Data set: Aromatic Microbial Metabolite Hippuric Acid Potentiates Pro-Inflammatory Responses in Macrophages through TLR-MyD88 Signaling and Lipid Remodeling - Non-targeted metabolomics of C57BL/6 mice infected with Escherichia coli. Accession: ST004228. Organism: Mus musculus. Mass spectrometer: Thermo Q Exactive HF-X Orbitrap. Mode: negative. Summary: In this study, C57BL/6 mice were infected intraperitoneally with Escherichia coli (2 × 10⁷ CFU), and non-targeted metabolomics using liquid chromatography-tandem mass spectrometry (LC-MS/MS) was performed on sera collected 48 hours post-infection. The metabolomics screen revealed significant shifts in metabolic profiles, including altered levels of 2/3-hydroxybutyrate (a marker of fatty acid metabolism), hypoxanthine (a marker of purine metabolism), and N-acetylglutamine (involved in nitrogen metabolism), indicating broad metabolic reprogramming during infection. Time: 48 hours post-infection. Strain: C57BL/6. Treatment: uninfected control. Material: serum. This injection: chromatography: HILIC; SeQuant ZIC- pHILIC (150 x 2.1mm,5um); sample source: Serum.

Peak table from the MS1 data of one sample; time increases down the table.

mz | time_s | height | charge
550.8314 | 749 | 8.3e5 | -
143.1077 | 750 | 1.8e6 | -
327.8398 | 750 | 3.6e5 | -
350.9086 | 750 | 2.1e5 | -
143.1077 | 752 | 1.8e6 | -
78.9591 | 753 | 1.9e6 | -
116.9285 | 753 | 1.9e6 | -
121.0295 | 757 | 1.6e6 | -
196.9387 | 757 | 1.4e6 | -
174.9526 | 760 | 8.0e5 | -
91.0221 | 761 | 1.8e6 | -
80.9652 | 762 | 2.2e5 | -
93.0346 | 764 | 3.2e6 | -
91.0221 | 765 | 2.0e6 | 1
143.1077 | 765 | 1.7e6 | -
174.9522 | 765 | 8.1e5 | -
96.9697 | 768 | 1.6e6 | -
84.0091 | 769 | 4.1e6 | -
143.1078 | 769 | 1.8e6 | -
78.9591 | 769 | 1.8e6 | -
176.9608 | 769 | 1.2e6 | -
89.0244 | 769 | 8.4e5 | -
131.0826 | 769 | 2.3e5 | -
93.0346 | 770 | 3.4e6 | -
214.9368 | 770 | 1.8e6 | -
87.0452 | 770 | 8.2e5 | -
91.0221 | 772 | 2.0e6 | -
116.9285 | 773 | 2.0e6 | -
96.9697 | 773 | 1.6e6 | -
174.9382 | 773 | 2.7e5 | -
166.0543 | 774 | 9.1e5 | -
101.0608 | 775 | 1.1e6 | -
234.9236 | 776 | 1.8e6 | -
138.0196 | 777 | 2.6e6 | -
143.1077 | 777 | 1.8e6 | -
220.1470 | 777 | 6.3e5 | -
114.9330 | 777 | 5.8e5 | -
174.9527 | 778 | 7.9e5 | -
288.9015 | 778 | 7.0e5 | -
342.3166 | 778 | 2.2e5 | -
159.1139 | 778 | 2.2e5 | -
86.9747 | 779 | 2.7e6 | -
91.0221 | 781 | 1.9e6 | -
157.1234 | 781 | 1.8e6 | -
116.9285 | 782 | 1.7e6 | -
84.0091 | 783 | 4.1e6 | -
78.9591 | 786 | 1.7e6 | -
174.9765 | 786 | 2.3e5 | -
174.9525 | 787 | 8.0e5 | -
116.9285 | 788 | 1.8e6 | -
392.8774 | 790 | 2.5e6 | -
234.9236 | 790 | 2.2e6 | -
334.8490 | 791 | 4.1e5 | -
84.0091 | 792 | 4.2e6 | -
194.9059 | 792 | 1.6e6 | -
254.9819 | 792 | 1.5e6 | 1
385.9463 | 792 | 2.1e5 | -
176.9608 | 793 | 1.1e6 | -
174.9524 | 793 | 7.7e5 | -
93.0346 | 794 | 3.3e6 | -
138.0197 | 794 | 2.5e6 | -
196.9387 | 795 | 1.6e6 | -
214.9369 | 796 | 1.9e6 | -
227.9927 | 796 | 5.3e5 | -
582.8054 | 798 | 2.8e5 | -
219.1756 | 799 | 3.9e6 | -
78.9591 | 799 | 1.7e6 | -
96.9697 | 799 | 1.6e6 | -
374.8666 | 800 | 9.3e5 | -
352.8595 | 800 | 3.3e5 | -
572.8131 | 800 | 2.4e5 | -
116.9285 | 801 | 2.1e6 | -
194.9059 | 801 | 1.8e6 | -
403.8325 | 801 | 3.6e5 | -
86.9747 | 804 | 2.3e6 | -
539.1689 | 804 | 3.1e5 | 3
809.2583 | 805 | 8.2e5 | 2
174.9527 | 805 | 7.0e5 | -
94.9909 | 805 | 6.9e5 | -
91.0221 | 807 | 1.7e6 | -
84.0091 | 808 | 4.1e6 | -
86.9747 | 808 | 2.6e6 | -
176.9608 | 809 | 1.1e6 | -
174.9521 | 809 | 6.6e5 | -
78.9591 | 810 | 1.6e6 | -
174.9753 | 810 | 2.4e5 | -
143.1077 | 811 | 1.7e6 | -
96.9697 | 811 | 1.4e6 | -
343.0443 | 811 | 2.7e5 | -
312.9011 | 811 | 2.1e5 | -
116.9285 | 812 | 1.9e6 | -
252.9342 | 812 | 9.4e5 | -
166.0543 | 812 | 9.0e5 | -
154.0623 | 812 | 4.2e5 | -
145.0983 | 814 | 3.2e6 | 1
234.9236 | 814 | 2.4e6 | -
96.9697 | 816 | 1.3e6 | -
101.0608 | 816 | 1.1e6 | -
343.0319 | 816 | 2.8e5 | -
93.0346 | 817 | 3.3e6 | -
138.0197 | 817 | 2.5e6 | -
86.9747 | 817 | 2.3e6 | -
121.0295 | 817 | 1.5e6 | -
143.1077 | 818 | 1.7e6 | -
194.9059 | 819 | 1.2e6 | -
84.0091 | 822 | 4.1e6 | -
219.1756 | 822 | 3.7e6 | -
194.9059 | 822 | 1.6e6 | -
78.9591 | 822 | 1.5e6 | -
196.9387 | 822 | 1.4e6 | -
96.9697 | 822 | 1.4e6 | -
116.9286 | 824 | 1.9e6 | -
115.0764 | 824 | 1.2e6 | -
91.0221 | 826 | 1.9e6 | -
138.0197 | 827 | 2.6e6 | -
143.1078 | 827 | 1.8e6 | -
121.0295 | 827 | 1.5e6 | -
94.9903 | 827 | 7.3e5 | -
116.9285 | 829 | 2.1e6 | -
214.9369 | 829 | 1.7e6 | -
78.9591 | 829 | 1.5e6 | -
726.7958 | 829 | 9.0e5 | 1
194.9059 | 830 | 1.6e6 | -
157.1234 | 831 | 1.9e6 | 1
138.0197 | 833 | 2.4e6 | -
91.0221 | 833 | 1.9e6 | -
115.0764 | 833 | 1.2e6 | -
232.9763 | 833 | 2.1e5 | -
87.0452 | 834 | 7.9e5 | -
131.0826 | 838 | 1.7e6 | -
101.0608 | 838 | 1.1e6 | -
84.0091 | 839 | 4.0e6 | 1
138.0197 | 839 | 2.5e6 | -
234.9236 | 839 | 2.4e6 | -
115.0764 | 840 | 1.2e6 | -
174.9756 | 840 | 2.3e5 | -
525.0331 | 842 | 6.5e5 | 1
700.9981 | 842 | 4.5e5 | 1
131.0826 | 843 | 1.8e6 | 1
183.1127 | 843 | 1.1e6 | -
89.0244 | 843 | 7.3e5 | 1
371.0505 | 843 | 2.1e5 | -
174.9526 | 844 | 6.7e5 | -
84.0091 | 845 | 4.2e6 | -
176.9608 | 845 | 1.1e6 | -
219.1756 | 846 | 3.8e6 | -
234.9236 | 846 | 2.2e6 | -
78.9591 | 846 | 1.5e6 | -
174.9524 | 846 | 6.5e5 | -
271.9873 | 849 | 2.2e5 | -
86.9747 | 852 | 2.2e6 | -
93.0346 | 854 | 3.3e6 | -
143.1077 | 854 | 1.7e6 | -
116.9285 | 857 | 2.2e6 | -
101.0608 | 857 | 1.1e6 | -
219.1756 | 859 | 3.6e6 | -
196.9387 | 859 | 1.6e6 | -
174.9748 | 859 | 2.1e5 | -
86.9747 | 860 | 2.1e6 | -
214.9368 | 860 | 1.8e6 | -
91.0221 | 861 | 1.9e6 | -
157.1234 | 861 | 1.8e6 | -
78.9591 | 861 | 1.5e6 | -
87.0451 | 861 | 8.1e5 | -
548.8549 | 861 | 7.0e5 | -
138.0197 | 862 | 2.5e6 | -
174.9531 | 862 | 6.8e5 | -
194.9062 | 863 | 1.7e6 | -
702.8503 | 863 | 2.8e5 | -
140.9612 | 864 | 8.2e5 | -
178.8843 | 864 | 2.3e5 | -
116.9286 | 865 | 2.5e6 | -
138.0197 | 865 | 2.3e6 | -
194.9059 | 865 | 2.2e6 | -
272.8878 | 865 | 7.0e5 | -
256.8716 | 865 | 6.9e5 | -
403.8325 | 865 | 3.1e5 | -
117.9286 | 865 | 2.7e5 | -
275.8821 | 868 | 1.5e6 | -
272.9244 | 868 | 8.2e5 | -
196.9387 | 869 | 1.5e6 | -
96.9601 | 869 | 5.1e5 | -
170.9971 | 869 | 3.9e5 | -
724.8180 | 869 | 2.1e5 | 1
219.1756 | 870 | 3.5e6 | -
93.0346 | 871 | 3.1e6 | -
86.9747 | 871 | 1.9e6 | -
726.7954 | 871 | 1.0e6 | -
234.9236 | 872 | 2.0e6 | -
157.1234 | 872 | 1.7e6 | -
434.8334 | 872 | 2.1e5 | -
121.0294 | 877 | 1.3e6 | -
96.9697 | 878 | 1.3e6 | -
219.1755 | 880 | 3.6e6 | -
196.9387 | 882 | 1.6e6 | -
121.0295 | 882 | 1.4e6 | -
90.9336 | 882 | 2.6e5 | -
174.9754 | 886 | 2.2e5 | -
219.1756 | 887 | 3.5e6 | -
96.9697 | 887 | 1.3e6 | -
214.9369 | 888 | 1.7e6 | -
78.9591 | 888 | 1.4e6 | -
138.0197 | 889 | 2.5e6 | -
86.9747 | 889 | 2.1e6 | 1
91.0221 | 889 | 1.9e6 | -
143.1077 | 889 | 1.8e6 | -
87.0452 | 889 | 8.3e5 | -
80.9652 | 889 | 2.1e5 | -
121.0295 | 891 | 1.4e6 | -
101.0608 | 891 | 1.1e6 | -
89.0244 | 891 | 8.0e5 | -
116.9286 | 895 | 2.3e6 | -
234.9236 | 896 | 2.1e6 | -
143.1077 | 897 | 1.8e6 | -
89.0244 | 898 | 7.4e5 | -
219.1755 | 899 | 3.2e6 | -
116.9285 | 899 | 2.1e6 | -
101.0608 | 899 | 1.2e6 | -
174.9524 | 899 | 7.1e5 | -
93.0346 | 902 | 3.1e6 | -
138.0197 | 903 | 2.7e6 | -
91.0221 | 903 | 2.2e6 | -
78.9591 | 903 | 1.5e6 | -
174.9526 | 903 | 6.9e5 | -
101.0608 | 904 | 1.2e6 | -
143.1077 | 905 | 1.8e6 | -
121.0295 | 906 | 1.4e6 | -
276.8804 | 907 | 3.7e5 | -
78.9591 | 908 | 1.4e6 | -
89.0244 | 910 | 7.1e5 | -
86.9747 | 911 | 2.0e6 | -
214.9368 | 911 | 1.8e6 | -
196.9387 | 911 | 1.7e6 | -
96.9697 | 911 | 1.3e6 | -
174.9612 | 914 | 6.5e5 | -
196.8949 | 914 | 4.6e5 | -
276.8862 | 915 | 2.4e5 | -
196.9387 | 916 | 1.7e6 | -
87.0451 | 916 | 8.1e5 | -
334.8490 | 916 | 6.0e5 | 1
178.8843 | 916 | 2.3e5 | -
84.0091 | 917 | 3.9e6 | -
352.8595 | 917 | 4.7e5 | -
330.9116 | 917 | 2.8e5 | -
138.0196 | 920 | 2.7e6 | -
91.0221 | 921 | 1.9e6 | -
101.0608 | 921 | 1.1e6 | -
78.9591 | 922 | 1.3e6 | -
174.9523 | 922 | 7.4e5 | -
174.9382 | 922 | 2.2e5 | -
94.9929 | 923 | 2.3e5 | -
219.1755 | 924 | 3.2e6 | -
116.9285 | 924 | 2.9e6 | -
194.9059 | 924 | 2.7e6 | -
195.9059 | 924 | 3.8e5 | 1
272.8835 | 924 | 3.0e5 | -
374.8789 | 928 | 6.8e5 | -
216.9254 | 928 | 4.6e5 | -
174.9625 | 928 | 3.1e5 | -
87.0451 | 929 | 7.7e5 | -
550.8434 | 930 | 2.2e5 | -
94.9916 | 932 | 4.7e5 | -
143.1077 | 933 | 1.5e6 | -
219.1755 | 936 | 3.2e6 | -
93.0346 | 936 | 3.1e6 | -
91.0221 | 936 | 2.1e6 | -
157.1234 | 936 | 1.7e6 | -
115.0764 | 936 | 1.4e6 | -
234.9360 | 936 | 7.3e5 | -
89.0244 | 936 | 6.6e5 | -
572.8129 | 936 | 2.2e5 | -
84.0091 | 937 | 3.7e6 | -
86.9747 | 937 | 1.9e6 | 1
101.0608 | 937 | 1.2e6 | 1
87.0451 | 937 | 7.7e5 | -
143.1077 | 939 | 1.7e6 | -
94.9903 | 939 | 5.7e5 | -
191.0198 | 940 | 3.7e6 | -
138.0197 | 940 | 2.8e6 | -
86.9747 | 940 | 1.9e6 | -
548.8673 | 940 | 1.3e6 | -
174.9524 | 940 | 5.4e5 | -
174.9530 | 940 | 4.6e5 | -
414.8592 | 940 | 2.3e5 | -
570.8366 | 940 | 2.2e5 | -
372.9028 | 941 | 2.4e6 | 1
234.9236 | 941 | 2.1e6 | -
394.8727 | 941 | 3.7e5 | 1
570.8493 | 942 | 7.6e5 | -
100.9856 | 944 | 3.2e6 | -
394.8848 | 944 | 1.5e6 | -
592.8317 | 944 | 5.9e5 | -
416.8670 | 945 | 1.6e6 | -
258.9132 | 945 | 1.6e6 | -
614.8136 | 945 | 4.8e5 | -
636.7960 | 945 | 4.2e5 | -
427.8582 | 945 | 3.1e5 | -
438.8490 | 946 | 9.7e5 | -
460.8312 | 946 | 8.2e5 | 1
500.8234 | 946 | 2.7e5 | -
162.9602 | 947 | 2.3e6 | -
80.0118 | 947 | 5.6e5 | -
392.8581 | 947 | 4.6e5 | -
403.8490 | 947 | 3.5e5 | -
291.8993 | 947 | 3.2e5 | -
566.7956 | 947 | 2.8e5 | -
359.8721 | 947 | 2.4e5 | -
482.8136 | 947 | 2.1e5 | -
116.9285 | 948 | 3.0e6 | -
346.8670 | 948 | 8.4e5 | -
184.9680 | 948 | 8.0e5 | -
388.8585 | 948 | 7.2e5 | -
467.8223 | 948 | 4.8e5 | -
335.8762 | 948 | 4.3e5 | -
456.8315 | 948 | 3.8e5 | -
531.7956 | 948 | 3.6e5 | -
478.8132 | 948 | 3.5e5 | -
520.8051 | 948 | 3.3e5 | -
414.8402 | 948 | 2.5e5 | -
194.9059 | 949 | 3.0e6 | -
399.8492 | 949 | 9.8e5 | -
452.8315 | 949 | 9.4e5 | -
419.8456 | 949 | 8.8e5 | -
558.7964 | 949 | 8.5e5 | 1
505.8138 | 949 | 7.7e5 | -
472.8279 | 949 | 6.5e5 | -
525.8102 | 949 | 6.3e5 | -
584.7780 | 949 | 3.8e5 | -
366.8634 | 949 | 3.6e5 | -
637.7606 | 949 | 2.6e5 | -
172.9580 | 949 | 2.4e5 | -
604.7745 | 949 | 2.4e5 | -
86.9747 | 950 | 1.9e6 | -
664.7613 | 950 | 6.1e5 | -
611.7789 | 950 | 4.8e5 | -
631.7748 | 950 | 4.2e5 | -
711.7579 | 952 | 5.4e5 | -
717.7439 | 952 | 3.9e5 | -
770.7260 | 952 | 3.3e5 | -
578.7924 | 952 | 2.8e5 | -
700.0826 | 952 | 2.4e5 | -
684.7572 | 952 | 2.3e5 | -
647.4405 | 952 | 2.3e5 | -
124.0015 | 953 | 1.2e6 | -
638.7791 | 953 | 1.0e6 | 1
744.7445 | 953 | 5.4e5 | -
630.1187 | 953 | 3.7e5 | -
749.4145 | 953 | 2.6e5 | -
660.7706 | 953 | 2.5e5 | -
236.9187 | 953 | 2.1e5 | -
218.9207 | 954 | 3.7e6 | -
784.7369 | 954 | 4.0e5 | -
764.7399 | 954 | 3.8e5 | -
100.9819 | 954 | 2.9e5 | -
236.9313 | 955 | 1.9e6 | -
280.9212 | 955 | 9.1e5 | -
700.7623 | 955 | 4.2e5 | -
140.9656 | 955 | 2.8e5 | -
806.7275 | 955 | 2.2e5 | -
144.9788 | 955 | 2.1e5 | -
100.9874 | 956 | 5.2e5 | -
771.4053 | 956 | 5.0e5 | -
701.0961 | 956 | 2.1e5 | -
93.0346 | 957 | 3.1e6 | -
86.9747 | 957 | 1.9e6 | -
736.0840 | 957 | 4.2e5 | -
276.9112 | 957 | 2.4e5 | -
895.3709 | 958 | 4.0e5 | -
797.7262 | 958 | 3.5e5 | -
298.9057 | 959 | 1.6e6 | -
100.9835 | 959 | 6.4e5 | -
860.0486 | 959 | 4.6e5 | -
166.9531 | 959 | 4.4e5 | -
336.8891 | 959 | 3.2e5 | -
309.8946 | 959 | 2.8e5 | -
754.4186 | 959 | 2.8e5 | -
164.9781 | 959 | 2.2e5 | -
324.8851 | 961 | 3.1e6 | -
294.8929 | 961 | 8.9e5 | -
122.9648 | 961 | 7.5e5 | -
739.2603 | 961 | 5.2e5 | -
188.9464 | 961 | 4.3e5 | -
714.0925 | 961 | 4.1e5 | -
204.9707 | 961 | 4.1e5 | -
144.9719 | 961 | 4.0e5 | -
661.4503 | 961 | 3.2e5 | -
427.8522 | 961 | 3.2e5 | -
579.8245 | 961 | 2.3e5 | -
124.0015 | 962 | 2.7e6 | -
470.8421 | 962 | 1.9e6 | -
532.8146 | 962 | 5.5e5 | -
303.9031 | 962 | 4.5e5 | -
627.7883 | 962 | 3.5e5 | -
314.9188 | 962 | 3.3e5 | -
274.9262 | 962 | 3.2e5 | -
873.3796 | 962 | 3.2e5 | -
931.6950 | 962 | 3.0e5 | -
408.8675 | 962 | 2.7e5 | -
364.8776 | 963 | 3.4e6 | -
430.8495 | 963 | 3.1e6 | 1
